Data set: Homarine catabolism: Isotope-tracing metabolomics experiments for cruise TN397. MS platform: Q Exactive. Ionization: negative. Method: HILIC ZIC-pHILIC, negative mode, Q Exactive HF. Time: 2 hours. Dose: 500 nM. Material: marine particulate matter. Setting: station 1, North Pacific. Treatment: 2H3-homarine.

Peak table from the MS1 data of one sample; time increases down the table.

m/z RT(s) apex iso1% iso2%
138.0664 899 3.8e5 - -
186.0780 899 3.6e5 - -
146.0715 899 3.1e5 - -
125.0346 899 3.1e5 - -
73.0157 899 2.8e5 - -
114.0186 899 2.4e5 - -
134.0714 899 2.2e5 - -
160.0509 899 2.2e5 - -
112.9982 899 1.8e5 - -
79.0290 899 1.7e5 - -
111.0189 900 3.1e5 - -
173.0826 900 1.7e5 - -
138.9367 900 1.7e5 - -
61.9982 900 2.5e5 - -
61.0270 900 1.3e5 - -
254.8943 900 1.2e5 - -
118.9409 902 4.3e5 - -
249.9702 902 1.0e5 - -
93.0334 903 2.9e5 - -
61.0044 903 1.7e5 - -
210.0591 903 1.5e5 - -
135.0302 903 1.1e5 - -
203.0934 904 9.1e4 - -
226.8914 904 5.9e4 - -
100.0029 904 1.2e5 - -
119.0604 905 1.2e5 - -
158.0464 905 1.1e5 - -
123.0189 906 1.3e5 - -
142.0401 906 1.1e5 - -
191.0933 906 9.0e4 - -
112.0141 906 8.5e4 - -
125.0711 906 8.1e4 - -
225.0890 906 7.8e4 - -
165.0775 907 1.4e5 - -
103.9978 907 1.2e5 - -
146.0545 907 1.0e5 - -
164.0822 907 9.7e4 - -
156.0559 907 7.3e4 - -
226.0732 907 5.0e4 - -
135.0554 908 1.6e5 - -
152.0457 908 1.6e5 - -
140.0456 908 1.5e5 - -
139.0504 908 1.4e5 - -
133.0591 908 1.3e5 - -
108.0386 908 1.3e5 - -
104.0243 908 1.1e5 - -
137.0459 908 9.4e4 - -
159.0303 908 8.9e4 - -
90.0086 909 5.3e5 - -
61.0010 909 4.6e5 - -
116.0244 909 2.5e5 - -
119.0241 909 2.2e5 - -
96.0556 909 2.0e5 - -
166.0615 909 1.3e5 - -
202.0729 909 1.3e5 - -
184.0623 909 1.1e5 - -
184.9756 909 1.1e5 - -
151.0505 909 1.0e5 - -
132.0194 909 8.9e4 - -
204.0886 909 8.0e4 - -
169.0512 909 7.3e4 - -
80.0242 909 6.3e4 - -
185.0462 909 4.1e4 - -
137.0347 910 2.0e5 - -
85.0283 910 1.1e5 - -
71.0127 910 9.9e4 - -
178.0616 910 8.0e4 - -
174.0779 910 7.8e4 - -
123.0302 910 5.9e4 - -
87.0188 911 1.3e5 - -
210.0782 911 9.4e4 - -
115.0291 911 8.9e4 - -
176.0823 911 6.9e4 - -
115.0139 911 6.8e4 - -
84.0443 911 6.4e4 - -
115.0057 912 5.5e4 - -
128.9670 913 8.5e4 - -
174.0666 914 1.0e5 - -
95.0603 914 9.2e4 - -
214.0800 914 9.1e4 - -
99.0553 914 4.5e4 - -
137.0711 915 4.2e4 - -
133.0131 915 4.1e4 - -
111.0189 916 2.5e5 - -
147.0556 916 6.2e4 - -
82.9598 917 5.7e4 - -
92.9588 917 5.1e4 - -
61.0101 918 4.9e4 - -
191.0192 919 1.1e5 - -
180.0773 919 5.2e4 - -
131.0434 919 4.6e4 - -
96.0192 920 5.2e4 - -
243.0999 922 5.1e4 - -
119.0478 922 4.1e4 - -
124.0506 923 4.4e5 - -
133.0397 923 1.5e5 - -
135.0667 923 1.1e5 - -
191.0569 923 7.4e4 - -
177.0411 923 6.4e4 - -
200.0574 923 6.3e4 - -
141.0296 923 5.2e4 - -
218.0679 923 4.4e4 - -
86.0236 924 5.2e5 - -
117.0197 924 1.2e5 - -
72.0079 924 1.1e5 - -
61.9981 924 1.0e5 - -
179.0568 924 9.6e4 - -
183.0670 924 9.4e4 - -
119.0352 924 8.9e4 - -
196.0624 924 7.3e4 - -
93.0447 924 6.9e4 - -
155.0355 924 6.4e4 - -
164.0651 924 5.6e4 - -
162.0302 924 5.0e4 - -
135.0384 924 4.8e4 - -
215.0935 924 4.8e4 - -
239.1055 924 4.8e4 - -
149.0348 924 4.4e4 - -
113.0598 924 4.3e4 - -
238.8786 925 5.4e4 - -
242.1047 925 4.6e4 - -
99.0076 925 4.2e4 - -
92.0130 926 5.0e4 - -
97.9720 927 5.8e4 - -
189.0404 928 6.1e4 - -
199.0734 928 4.7e4 - -
126.0299 929 9.7e4 - -
148.0620 929 6.9e4 - -
112.0029 929 5.0e4 - -
61.0175 931 3.4e5 - -
121.0590 931 5.6e4 - -
68.0242 931 5.2e4 - -
61.0022 932 1.4e5 - -
110.0237 932 1.1e5 - -
61.0270 932 9.4e4 - -
134.8936 932 5.3e4 - -
167.0568 933 5.2e4 - -
82.0481 933 4.1e4 - -
61.0048 934 8.8e4 - -
80.0242 935 4.5e4 - -
61.0272 936 9.2e4 - -
177.0412 936 5.9e4 - -
230.1047 936 4.2e4 - -
61.0166 937 5.5e5 - -
61.0360 937 1.3e5 - -
128.0343 937 8.4e4 - -
102.0549 937 6.1e4 - -
117.9277 937 4.3e4 - -
172.0510 938 5.5e4 - -
162.0301 938 5.4e4 - -
234.8722 938 4.4e4 - -
107.0240 939 3.6e5 - -
187.0619 939 2.2e5 - -
76.9902 939 2.1e5 - -
96.0556 939 2.1e5 - -
160.0621 939 1.4e5 - -
228.0886 939 1.0e5 - -
176.0571 939 7.7e4 - -
169.0512 939 7.2e4 - -
176.0459 939 7.0e4 - -
226.0733 939 6.3e4 - -
108.0443 939 5.8e4 - -
188.0937 939 5.6e4 - -
99.0553 939 4.9e4 - -
229.0842 939 4.8e4 - -
232.0841 939 4.8e4 - -
185.0462 939 4.7e4 - -
123.0382 939 4.3e4 - -
132.9833 939 1.2e5 - -
213.0736 939 9.8e4 - -
176.9320 939 8.4e4 - -
154.0614 939 6.8e4 - -
215.0094 940 4.4e4 - -
175.0242 942 2.5e5 - -
143.0354 942 9.1e4 - -
167.0568 942 5.0e4 - -
61.9981 943 1.3e5 - -
135.0190 944 6.1e4 - -
146.0463 944 5.0e4 - -
199.0621 946 4.8e4 - -
122.0238 946 4.1e4 - -
243.0998 947 5.5e4 - -
237.8710 947 5.5e4 - -
125.0710 947 4.1e4 - -
168.0407 948 4.5e4 - -
76.9868 949 5.3e5 - -
138.0664 949 2.0e5 - -
114.0186 949 1.6e5 - -
93.0195 949 6.0e4 - -
209.0086 949 5.0e4 - -
238.8699 949 4.2e4 - -
149.0347 950 5.0e4 - -
122.0349 951 4.9e5 - -
162.0302 951 4.7e4 - -
80.9157 952 3.0e5 - -
134.8937 952 2.6e5 - -
78.9177 952 2.4e5 - -
97.9583 952 2.0e5 - -
166.0536 952 1.9e5 - -
85.0031 952 5.2e4 - -
